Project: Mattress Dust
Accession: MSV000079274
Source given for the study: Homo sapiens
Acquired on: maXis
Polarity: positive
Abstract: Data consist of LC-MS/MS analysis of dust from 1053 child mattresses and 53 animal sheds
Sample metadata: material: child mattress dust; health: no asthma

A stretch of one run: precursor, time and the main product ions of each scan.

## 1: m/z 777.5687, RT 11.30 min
strong (>30%): 777.569
weak (<5%): 184.075 775.520

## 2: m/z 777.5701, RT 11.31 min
strong (>30%): 777.571
weak (<5%): 133.085 184.073 775.550

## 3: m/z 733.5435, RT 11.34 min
strong (>30%): 733.544

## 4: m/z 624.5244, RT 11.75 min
strong (>30%): 623.521 624.524

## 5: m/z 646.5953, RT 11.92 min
strong (>30%): 309.278 310.280
medium (5-30%): 644.469

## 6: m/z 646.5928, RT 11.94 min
strong (>30%): 309.278
medium (5-30%): 281.251 310.282

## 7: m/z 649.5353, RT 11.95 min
strong (>30%): 649.536
weak (<5%): 309.281 647.464

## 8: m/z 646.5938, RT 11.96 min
strong (>30%): 309.278 310.282

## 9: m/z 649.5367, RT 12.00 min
strong (>30%): 649.537
weak (<5%): 310.280 471.364 647.463

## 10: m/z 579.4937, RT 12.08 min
strong (>30%): 579.494
medium (5-30%): 282.278 383.314 577.405

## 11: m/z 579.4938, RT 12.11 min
strong (>30%): 579.494
medium (5-30%): 195.099 576.493 577.413 577.502 577.591

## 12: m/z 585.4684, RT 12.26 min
strong (>30%): 585.470
medium (5-30%): 583.455

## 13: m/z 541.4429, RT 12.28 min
strong (>30%): 541.442
medium (5-30%): 539.429
weak (<5%): 538.594

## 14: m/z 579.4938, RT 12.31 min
strong (>30%): 579.493
weak (<5%): 326.306

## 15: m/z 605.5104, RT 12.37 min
strong (>30%): 605.509
medium (5-30%): 603.452

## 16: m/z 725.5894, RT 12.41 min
strong (>30%): 725.588
weak (<5%): 283.264 285.278

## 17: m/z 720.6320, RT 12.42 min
strong (>30%): 283.263
medium (5-30%): 255.232 284.266 720.626

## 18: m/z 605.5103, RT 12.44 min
strong (>30%): 605.511
weak (<5%): 604.464 605.445

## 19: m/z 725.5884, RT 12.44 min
strong (>30%): 725.589
weak (<5%): 283.263 284.265

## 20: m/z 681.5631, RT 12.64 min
strong (>30%): 681.563
weak (<5%): 283.264 679.538

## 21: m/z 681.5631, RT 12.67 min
strong (>30%): 681.563
weak (<5%): 283.262 679.548

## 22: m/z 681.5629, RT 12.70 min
strong (>30%): 681.564
weak (<5%): 284.266 285.268 679.548

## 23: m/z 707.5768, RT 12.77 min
strong (>30%): 707.576
weak (<5%): 705.467

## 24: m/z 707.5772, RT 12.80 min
strong (>30%): 707.577
weak (<5%): 309.275 310.279

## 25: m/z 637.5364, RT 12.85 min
strong (>30%): 637.537
weak (<5%): 283.259 635.523

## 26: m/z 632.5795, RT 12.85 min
strong (>30%): 283.262
medium (5-30%): 195.121 255.231 284.264

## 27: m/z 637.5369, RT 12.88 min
strong (>30%): 637.538
weak (<5%): 283.265 309.278 635.526

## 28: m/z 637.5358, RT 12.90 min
strong (>30%): 637.536
weak (<5%): 283.263 284.263 635.518

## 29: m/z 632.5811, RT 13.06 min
strong (>30%): 283.262
medium (5-30%): 255.231 269.240 284.265
weak (<5%): 285.272

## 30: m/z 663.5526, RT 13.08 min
strong (>30%): 663.553
weak (<5%): 199.169 227.199 309.275 310.283 311.279

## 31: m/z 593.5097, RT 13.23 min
strong (>30%): 593.509

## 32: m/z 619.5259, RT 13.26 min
strong (>30%): 619.527

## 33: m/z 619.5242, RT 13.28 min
strong (>30%): 619.524

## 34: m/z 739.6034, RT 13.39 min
strong (>30%): 739.603
medium (5-30%): 738.554

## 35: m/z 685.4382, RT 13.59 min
strong (>30%): 685.438
medium (5-30%): 553.344

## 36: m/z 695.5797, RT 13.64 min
strong (>30%): 695.579

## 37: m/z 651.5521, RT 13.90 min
strong (>30%): 651.552
weak (<5%): 255.230

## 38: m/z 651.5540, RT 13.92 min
strong (>30%): 651.555
weak (<5%): 227.201 255.233

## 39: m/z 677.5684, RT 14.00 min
strong (>30%): 677.569

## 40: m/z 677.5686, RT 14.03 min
strong (>30%): 677.568

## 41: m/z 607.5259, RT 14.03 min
strong (>30%): 607.527
medium (5-30%): 255.229
weak (<5%): 227.200 256.240

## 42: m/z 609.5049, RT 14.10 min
strong (>30%): 607.524 609.504

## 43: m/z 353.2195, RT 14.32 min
strong (>30%): 148.087 230.139
medium (5-30%): 124.086 149.088 189.115 231.144 271.169
